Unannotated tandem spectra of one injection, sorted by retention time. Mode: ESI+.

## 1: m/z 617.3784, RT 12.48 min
STRONG [over 25%] | 387.2441 473.3611 503.5346 504.5319 505.4757 559.4239 599.6463 600.5991
MEDIUM [5 to 25%] | 403.4016 462.5219 477.5295 523.5710 543.6023 557.3046 585.5042 598.8429 601.6396 608.4704

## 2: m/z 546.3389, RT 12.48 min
STRONG [over 25%] | 124.1121 170.1540 302.1963 425.3011 457.3275
MEDIUM [5 to 25%] | 357.2385 407.2905 485.3218
WEAK [up to 5%] | 456.3194

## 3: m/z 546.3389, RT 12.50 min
STRONG [over 25%] | 425.5052 456.5243 457.5309 483.5591 485.5385
MEDIUM [5 to 25%] | 407.4764 458.2506 467.5628 528.5574 529.5499
WEAK [up to 5%] | 387.3736 426.3143 440.4874 486.5125

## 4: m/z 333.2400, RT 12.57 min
STRONG [over 25%] | 273.3067 315.3255
MEDIUM [5 to 25%] | 149.1694 211.2428 245.2482 255.2246 263.2952 287.2589 297.3557 316.3387

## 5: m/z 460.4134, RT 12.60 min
STRONG [over 25%] | 321.3838 348.4005
MEDIUM [5 to 25%] | 140.1608 349.2075 353.3320 388.3496 404.3338 405.2974
WEAK [up to 5%] | 442.2892

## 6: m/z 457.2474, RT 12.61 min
STRONG [over 25%] | 334.9124 393.4005 394.4275 397.3852 411.4037 438.5337 439.4241 440.4348
MEDIUM [5 to 25%] | 321.3690 337.3588 357.3980 383.4302 399.3990 400.6972 401.4718 412.4817 421.4529 425.3793

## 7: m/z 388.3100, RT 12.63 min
STRONG [over 25%] | 371.3794
MEDIUM [5 to 25%] | 163.1059 325.3308 332.2326 343.2132 355.3723 370.3702 373.3191
WEAK [up to 5%] | 300.2982

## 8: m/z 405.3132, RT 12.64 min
STRONG [over 25%] | 169.1335 170.1413 405.3110
MEDIUM [5 to 25%] | 138.0912 151.1228 155.1178 219.1377 265.2272
WEAK [up to 5%] | 152.1069

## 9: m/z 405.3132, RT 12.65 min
STRONG [over 25%] | 169.1742 170.1679 349.2087 387.4138
MEDIUM [5 to 25%] | 219.1972 220.1532 237.2237 265.3015 277.2230 332.3330 347.3384 369.4000 386.3912
WEAK [up to 5%] | 155.1192 330.3243 388.2821

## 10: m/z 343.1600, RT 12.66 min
STRONG [over 25%] | 105.0335 221.0813 283.1093 287.0680
MEDIUM [5 to 25%] | 149.0596 175.0153 205.0863 207.1164 220.1044 223.1127 227.0463
WEAK [up to 5%] | 105.0703 221.1094 231.0775 313.1202

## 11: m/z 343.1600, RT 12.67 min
STRONG [over 25%] | 221.2008 287.2394 325.3661
MEDIUM [5 to 25%] | 83.0925 105.1153 205.2138 207.1872 219.2396 220.1897 223.2116 283.3340 285.3039 288.0627 297.3648 326.3758
WEAK [up to 5%] | 175.1879 307.3408 313.3542

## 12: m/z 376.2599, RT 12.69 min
STRONG [over 25%] | 100.1338 293.2545 358.3658
MEDIUM [5 to 25%] | 209.1769 213.2581 220.2124 246.2596 292.2769 302.2898 304.3488 306.3575 316.3743 318.3418 320.3943 331.2987 340.3918 341.3753 359.2923

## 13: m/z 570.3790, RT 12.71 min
STRONG [over 25%] | 507.4385 512.5556 525.5620 552.5579 553.4893
MEDIUM [5 to 25%] | 385.3735 392.4273 476.3280 494.7585 496.5807 509.5869 510.5029 511.6045 513.4885 534.7396 535.5559 538.4287 551.8518

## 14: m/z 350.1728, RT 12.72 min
STRONG [over 25%] | 136.0794 333.3008
MEDIUM [5 to 25%] | 218.1674 256.2140 332.3592
WEAK [up to 5%] | 124.1101

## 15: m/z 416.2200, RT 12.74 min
STRONG [over 25%] | 353.3869 371.2456 398.4271 399.3529
MEDIUM [5 to 25%] | 295.3033 335.3824 339.2854 352.4117 358.3723 359.3691 369.8232 372.2982 383.4192 384.4279 397.4323
WEAK [up to 5%] | 235.2845 297.3389 360.4440

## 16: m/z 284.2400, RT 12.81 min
STRONG [over 25%] | 256.3228 266.2818 267.2902
MEDIUM [5 to 25%] | 154.1810 224.2534 228.2564 242.3047 265.3133
WEAK [up to 5%] | 186.1996 196.2200 239.2699 240.2477

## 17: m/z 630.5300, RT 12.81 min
STRONG [over 25%] | 140.1433 630.5268
MEDIUM [5 to 25%] | 141.1467 490.3855 491.3896 518.4020
WEAK [up to 5%] | 475.3931 476.4058 502.4121 517.4015

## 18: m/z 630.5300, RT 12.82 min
STRONG [over 25%] | 490.5787 491.5497 517.5950 518.5681
MEDIUM [5 to 25%] | 492.2215 502.5868 612.6007 613.6288
WEAK [up to 5%] | 476.5809

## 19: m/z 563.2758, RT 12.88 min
STRONG [over 25%] | 450.4974 451.5271 505.5517 544.5313 545.5142 546.4239
MEDIUM [5 to 25%] | 393.4442 461.5096 487.6821 503.5221 504.7031 507.5308 518.5065 526.6509 527.6399 530.8016 531.5196 533.6542

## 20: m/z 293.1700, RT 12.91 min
STRONG [over 25%] | 127.1650 149.1715 237.2036 275.3015
MEDIUM [5 to 25%] | 123.0352 153.1359 167.2046 219.1228 223.2477 237.8661 257.3072 276.0249

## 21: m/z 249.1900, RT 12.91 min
STRONG [over 25%] | 109.1012 135.0804 149.0961 151.0754 175.1117 177.0911 178.0943 179.1068 193.1225 230.1623 231.1754
MEDIUM [5 to 25%] | 105.0335 147.0803 163.1118 165.0910 177.1272 189.1275 231.1171

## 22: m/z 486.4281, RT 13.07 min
STRONG [over 25%] | 374.4496
MEDIUM [5 to 25%] | 140.1867 347.4290 375.2963 423.4504 426.4196 430.8474 441.4986 468.5280 469.4207
WEAK [up to 5%] | 428.3383 451.5258 477.4704

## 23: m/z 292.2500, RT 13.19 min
STRONG [over 25%] | 113.0849 131.1368 169.1627 170.2174
MEDIUM [5 to 25%] | 152.1990 165.1993 200.0190 209.1391 218.0596 230.8605 232.2001 236.0811 264.0827 264.9985 275.3360
WEAK [up to 5%] | 83.0421 163.2022 251.2677

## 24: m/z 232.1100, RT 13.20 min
STRONG [over 25%] | 232.1122
WEAK [up to 5%] | 109.1013 133.0650 135.0805 147.0804 161.0960 162.1001 175.1117 175.1484 176.1153 189.1274 190.1311 203.1430

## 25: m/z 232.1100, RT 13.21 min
STRONG [over 25%] | 109.1313 135.1592 149.1769 175.1672 176.2241 214.2391
MEDIUM [5 to 25%] | 136.1485 137.9543 162.1672
WEAK [up to 5%] | 105.0983 187.1383

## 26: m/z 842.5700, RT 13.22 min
STRONG [over 25%] | 133.0859 233.1899 234.1933 277.2164 278.2195
MEDIUM [5 to 25%] | 90.0632 121.0649 131.0702 134.0892 147.0804 148.0836 165.0912 175.0962 177.1120 178.1155 227.2006 235.1961 279.2224

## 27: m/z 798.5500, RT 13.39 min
STRONG [over 25%] | 133.0859 134.0892 233.1900 234.1933 277.2163 278.2195
MEDIUM [5 to 25%] | 90.0631 121.0648 131.0703 147.0803 149.0956 165.0909 166.0941 175.0966 177.1120 227.2003 235.1966 279.2227

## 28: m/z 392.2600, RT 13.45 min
STRONG [over 25%] | 307.1843 308.1864
MEDIUM [5 to 25%] | 170.1413 306.1817 374.2433

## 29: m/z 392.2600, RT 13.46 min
STRONG [over 25%] | 307.3264 308.3119 374.3853
MEDIUM [5 to 25%] | 289.3389 290.3378 306.3059
WEAK [up to 5%] | 375.4267

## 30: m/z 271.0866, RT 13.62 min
STRONG [over 25%] | 253.3025
MEDIUM [5 to 25%] | 187.1851 197.2453 201.1566 216.2327 254.2928
WEAK [up to 5%] | 109.1134 205.2401 234.2757

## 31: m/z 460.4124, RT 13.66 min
STRONG [over 25%] | 140.1498 403.4513 404.4050 442.4968
MEDIUM [5 to 25%] | 338.3788 349.3561 397.3923 400.4525 415.3984 424.7338 428.4967
WEAK [up to 5%] | 339.3717 355.0371 402.3474 425.4970

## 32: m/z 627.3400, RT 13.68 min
STRONG [over 25%] | 326.3174 426.1950 488.5555 515.5390 526.8504 527.5585 567.4866 582.6216 609.5555 610.4225
MEDIUM [5 to 25%] | 385.1133 472.6520 551.6622 568.7372 569.6465 571.5121 591.6025 595.4080

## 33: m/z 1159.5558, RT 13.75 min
STRONG [over 25%] | 323.8773 591.3043 778.8567 811.6727 845.7467 912.1094 997.2125 1003.9253 1037.3944 1061.6158 1072.3717 1074.6099 1086.1333 1120.1425 1123.6094 1138.1361 1141.9915 1144.6733

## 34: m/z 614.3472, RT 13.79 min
STRONG [over 25%] | 501.5626 502.5788 595.6627 596.7511 605.0351 605.7944
MEDIUM [5 to 25%] | 357.3508 359.2339 458.5508 459.5429 475.5821 557.6079 558.4970 569.5677 579.6141 582.6292 597.6003 599.6642

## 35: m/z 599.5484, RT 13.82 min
STRONG [over 25%] | 487.5902
MEDIUM [5 to 25%] | 348.4284

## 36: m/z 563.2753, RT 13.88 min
STRONG [over 25%] | 393.4342 451.4848 505.4934 517.4622 518.5359 544.5806 545.6658 546.5056 554.1966
MEDIUM [5 to 25%] | 430.3862 479.5230 503.5437 504.4997 506.5124 515.1085 527.5305 531.5825 555.0818

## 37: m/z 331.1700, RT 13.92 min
STRONG [over 25%] | 295.2541 313.3120
MEDIUM [5 to 25%] | 149.1726 209.2034 210.1666 211.1876 271.1736 275.2564 285.3383 314.2411
WEAK [up to 5%] | 206.2520 207.2094 247.3018 253.2791 287.2451 289.2941

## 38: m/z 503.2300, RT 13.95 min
STRONG [over 25%] | 447.2698
MEDIUM [5 to 25%] | 217.1393 353.3102 447.9294 455.0403 485.5038 497.0479

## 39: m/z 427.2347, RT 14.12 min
STRONG [over 25%] | 159.1362 269.3001 381.3392 382.3593 409.4172
MEDIUM [5 to 25%] | 105.0744 129.0871 205.2016 257.2641 259.3215 287.2784 315.3328 349.2393 367.4512 371.4058 391.3605 395.2147 410.4699

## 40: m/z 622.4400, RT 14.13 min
STRONG [over 25%] | 133.0858 134.0892 233.1905 277.2163 278.2194 279.2224
MEDIUM [5 to 25%] | 90.0632 121.0647 135.0900 147.0801 165.0909 166.0941 177.1120 178.1154 209.1170 234.1933 235.1968 605.4136

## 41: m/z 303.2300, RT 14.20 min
STRONG [over 25%] | 303.2292
MEDIUM [5 to 25%] | 98.0844 111.0907 184.1617 212.2354 300.1730

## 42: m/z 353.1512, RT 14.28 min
STRONG [over 25%] | 295.2935 335.3461
MEDIUM [5 to 25%] | 209.2188 233.1841 279.3202 297.2547 307.3521 317.3463
WEAK [up to 5%] | 235.1934 321.3883

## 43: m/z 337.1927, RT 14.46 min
STRONG [over 25%] | 281.2853 309.3154 319.3655
MEDIUM [5 to 25%] | 221.2668 249.2628 277.2496 291.3208 301.3459 320.2263
WEAK [up to 5%] | 191.2343 235.2928 253.2427

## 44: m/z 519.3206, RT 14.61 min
STRONG [over 25%] | 519.3200
MEDIUM [5 to 25%] | 136.0525 419.2310 483.3428
WEAK [up to 5%] | 100.0758 124.1122 170.1541 184.1696 202.1074 218.1307 302.1964 379.1998 383.2543 453.3324 456.3191

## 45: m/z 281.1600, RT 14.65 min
STRONG [over 25%] | 205.2138 206.1965 207.1578 263.3170
MEDIUM [5 to 25%] | 149.0605 150.0975 151.1320 245.3099

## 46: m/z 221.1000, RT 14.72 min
STRONG [over 25%] | 165.1758 179.1993 193.2278 203.2142
MEDIUM [5 to 25%] | 99.1288 133.1791 147.0908 151.1263 163.1874 177.1507

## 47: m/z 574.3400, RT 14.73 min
STRONG [over 25%] | 462.5628 514.5023 515.5153 516.5823 529.4883 539.5901 542.5463 555.7205 556.6824 557.5948
MEDIUM [5 to 25%] | 337.6940 433.4851 442.6508 460.5464 511.3975 517.6188 530.4400 538.3716

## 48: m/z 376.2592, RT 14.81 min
STRONG [over 25%] | 358.4046
MEDIUM [5 to 25%] | 98.1187 302.2595 359.3277

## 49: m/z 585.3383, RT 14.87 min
STRONG [over 25%] | 123.1169 216.1232 371.2178 585.3389
MEDIUM [5 to 25%] | 202.1075 324.2173 331.1865
WEAK [up to 5%] | 159.0654 176.0919 242.1389 397.2328

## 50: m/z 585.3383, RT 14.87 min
STRONG [over 25%] | 216.1527 371.3074
MEDIUM [5 to 25%] | 298.2648 371.9111 453.4517 538.4998
WEAK [up to 5%] | 216.7731 331.3643

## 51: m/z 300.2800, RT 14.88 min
STRONG [over 25%] | 140.1433 300.2772
MEDIUM [5 to 25%] | 263.7332
WEAK [up to 5%] | 141.1468 264.2337

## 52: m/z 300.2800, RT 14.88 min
STRONG [over 25%] | 264.0172 292.1212
MEDIUM [5 to 25%] | 141.0107 200.1942 265.1855
WEAK [up to 5%] | 113.0202 243.2386

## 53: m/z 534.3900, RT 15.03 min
STRONG [over 25%] | 133.0858 134.0891 165.0907 177.1117 277.2165 278.2189 279.2217 404.2350 405.2383 517.3635
MEDIUM [5 to 25%] | 90.0630 121.0643 122.0678 166.0945 178.1151 209.1169 233.1919 234.1926

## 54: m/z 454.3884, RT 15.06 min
STRONG [over 25%] | 383.4705
MEDIUM [5 to 25%] | 384.2005 401.4769

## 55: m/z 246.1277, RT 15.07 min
STRONG [over 25%] | 134.1040 201.2577 202.1700 227.2611 228.2828 229.2495
MEDIUM [5 to 25%] | 58.0145 101.1132 104.9246 119.1580 133.1458 145.9305 158.1814 162.1617 167.1820 187.1860 205.0527 230.1866

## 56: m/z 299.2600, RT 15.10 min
STRONG [over 25%] | 199.0977 243.2285 281.2758 282.3124
MEDIUM [5 to 25%] | 105.0842 149.1638 221.2064 253.2983 263.3131
WEAK [up to 5%] | 177.1964 195.2156 257.2717

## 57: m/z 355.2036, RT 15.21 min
STRONG [over 25%] | 287.1809 299.2144
MEDIUM [5 to 25%] | 231.1731 287.8085 337.2776
WEAK [up to 5%] | 281.3168

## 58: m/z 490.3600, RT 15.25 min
STRONG [over 25%] | 104.1071 133.0859 165.0910 166.0942 278.2201 279.2230 360.2102 361.2116 431.2173 473.3369
MEDIUM [5 to 25%] | 121.0645 134.0891 177.1124 209.1169 210.1199 277.2171 317.1896 378.2625

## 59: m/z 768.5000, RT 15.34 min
STRONG [over 25%] | 103.0390
MEDIUM [5 to 25%] | 104.0423 105.0432 121.0649 147.0650 233.1899 234.1929 277.2164 278.2195
WEAK [up to 5%] | 133.0856 147.0804 165.0910 279.2221

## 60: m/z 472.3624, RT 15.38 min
STRONG [over 25%] | 315.2936 427.4341 428.4182
MEDIUM [5 to 25%] | 316.2844 417.3312

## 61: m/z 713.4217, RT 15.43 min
STRONG [over 25%] | 216.2587 499.4794 581.5817
MEDIUM [5 to 25%] | 159.1313 416.4043 538.5707
WEAK [up to 5%] | 242.2575 459.4618

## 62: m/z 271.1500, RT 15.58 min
STRONG [over 25%] | 121.0648 165.0910
MEDIUM [5 to 25%] | 93.0699 133.0858 147.0803 209.1169 271.1496

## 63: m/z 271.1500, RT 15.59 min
STRONG [over 25%] | 89.1260 133.1251 165.1627 177.2125 209.2123
MEDIUM [5 to 25%] | 121.1437 165.8146 183.1822 209.8157 227.2843

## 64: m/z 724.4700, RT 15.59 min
STRONG [over 25%] | 103.0390
MEDIUM [5 to 25%] | 104.0423 121.0647 147.0651 165.0908 233.1898 234.1931 277.2161 278.2192
WEAK [up to 5%] | 133.0858 147.0803

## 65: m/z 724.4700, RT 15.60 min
STRONG [over 25%] | 235.2291 277.3262 278.3234 594.5254 706.6171 707.6407
MEDIUM [5 to 25%] | 191.1197 234.2912 236.2180 279.2693 280.2855 321.3862 322.3524 323.3160 324.3037 593.5037 595.5312
WEAK [up to 5%] | 255.2879

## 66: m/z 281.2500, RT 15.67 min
STRONG [over 25%] | 95.1097 109.1257 121.1153 123.1557 135.1703 137.1736 145.1394 149.1754 155.0899 161.1675 175.2215 225.2673 235.2899
MEDIUM [5 to 25%] | 99.1319 171.1497 199.2018

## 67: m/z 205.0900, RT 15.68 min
STRONG [over 25%] | 149.1113 163.1098 187.1420
MEDIUM [5 to 25%] | 130.9471 145.1653 145.9103 171.1534 189.0046 199.1750
WEAK [up to 5%] | 135.8759

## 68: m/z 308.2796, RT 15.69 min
STRONG [over 25%] | 291.3325
MEDIUM [5 to 25%] | 230.2304 252.2514 298.2860
WEAK [up to 5%] | 291.9396

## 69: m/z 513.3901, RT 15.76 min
STRONG [over 25%] | 316.3550 438.4978 495.5040
MEDIUM [5 to 25%] | 142.1331 317.2296 387.3848 423.2931 437.4821 439.3765 450.5148 453.5312 455.5491 457.4002 467.5178 477.4621 496.5994 505.0172
WEAK [up to 5%] | 199.1099

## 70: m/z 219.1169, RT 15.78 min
STRONG [over 25%] | 91.0762 141.0890 201.2352
MEDIUM [5 to 25%] | 121.1098 135.1783 137.1393 159.0768 163.1830 176.2157 178.0831 190.0763 191.2317 202.2424
WEAK [up to 5%] | 89.0625

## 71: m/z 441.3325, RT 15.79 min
STRONG [over 25%] | 381.3122 423.4513
MEDIUM [5 to 25%] | 237.2446 269.3368 283.2652 299.3202 319.3630 321.3441 325.3869 343.3640 363.3089 367.4323 378.4607 383.4700 385.3367 405.4521 409.4009 424.4747

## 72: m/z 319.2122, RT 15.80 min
STRONG [over 25%] | 197.2285 263.1759
MEDIUM [5 to 25%] | 137.1163 149.1445 165.1875 179.1898 207.1119 273.2947
WEAK [up to 5%] | 259.2620

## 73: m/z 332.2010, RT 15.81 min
STRONG [over 25%] | 276.2361 314.3143 315.3266
MEDIUM [5 to 25%] | 111.1478 149.0922 219.2695 258.2421 260.2088 262.2479 269.2438 272.2200 286.3465 287.2451 288.1630 297.3032 300.2938 304.3594 323.8480

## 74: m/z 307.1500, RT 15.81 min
STRONG [over 25%] | 215.2063 229.1568 289.3063
MEDIUM [5 to 25%] | 138.1405 163.1965 169.2094 179.2303 181.2117 200.8752 230.0180 249.3151 250.2672 251.2379 265.2649 271.2872 290.2738 292.3350 293.2287

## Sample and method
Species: Homo sapiens
MS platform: LTQ Orbitrap Velos
Sample: time: 48 h; material: primary human airway epithelial cells; method: lipidomics LC-MS/MS positive mode, HSS T3 column, LTQ Orbitrap Velos; treatment: mock infection
Data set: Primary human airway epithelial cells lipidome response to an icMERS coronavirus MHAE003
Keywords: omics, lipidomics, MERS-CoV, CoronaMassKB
